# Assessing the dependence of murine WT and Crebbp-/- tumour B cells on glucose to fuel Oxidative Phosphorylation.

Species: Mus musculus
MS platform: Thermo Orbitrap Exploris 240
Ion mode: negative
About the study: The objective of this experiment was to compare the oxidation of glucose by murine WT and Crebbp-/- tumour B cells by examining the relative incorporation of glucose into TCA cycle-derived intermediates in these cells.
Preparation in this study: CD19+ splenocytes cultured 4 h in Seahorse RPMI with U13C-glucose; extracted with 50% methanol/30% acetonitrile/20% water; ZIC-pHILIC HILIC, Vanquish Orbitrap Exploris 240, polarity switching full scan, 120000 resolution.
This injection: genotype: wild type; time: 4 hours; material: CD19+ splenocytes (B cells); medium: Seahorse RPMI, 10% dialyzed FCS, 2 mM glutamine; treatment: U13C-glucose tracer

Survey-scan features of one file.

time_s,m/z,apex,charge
685,258.891,1.1e5,-
686,343.063,5.8e4,-
686,162.960,5.8e4,-
686,346.004,3.9e4,-
688,230.904,5.8e4,-
691,192.911,3.0e5,-
691,117.929,2.9e5,-
691,273.883,2.0e5,-
691,350.860,1.7e5,-
691,196.903,1.2e5,-
691,114.934,1.1e5,-
691,196.905,8.7e4,-
691,274.880,7.2e4,-
691,118.927,6.4e4,-
694,192.920,2.4e5,-
696,162.960,5.4e4,-
697,227.092,3.9e4,-
699,78.959,3.0e5,-
700,521.983,3.7e4,-
703,314.849,3.9e4,-
704,90.971,5.7e5,-
704,117.929,4.1e5,-
704,192.911,3.4e5,-
704,273.883,2.1e5,-
704,114.934,1.8e5,-
704,350.860,1.5e5,-
704,196.903,1.4e5,-
704,118.927,1.1e5,-
704,274.880,8.1e4,-
705,209.009,3.9e4,-
707,81.046,6.0e5,-
710,170.997,5.1e5,-
710,201.077,4.3e4,-
712,81.046,6.1e5,-
713,80.965,6.7e5,-
715,341.971,4.9e4,-
716,276.932,3.7e4,-
717,170.997,5.1e5,-
718,170.082,3.5e4,-
719,313.931,5.9e4,-
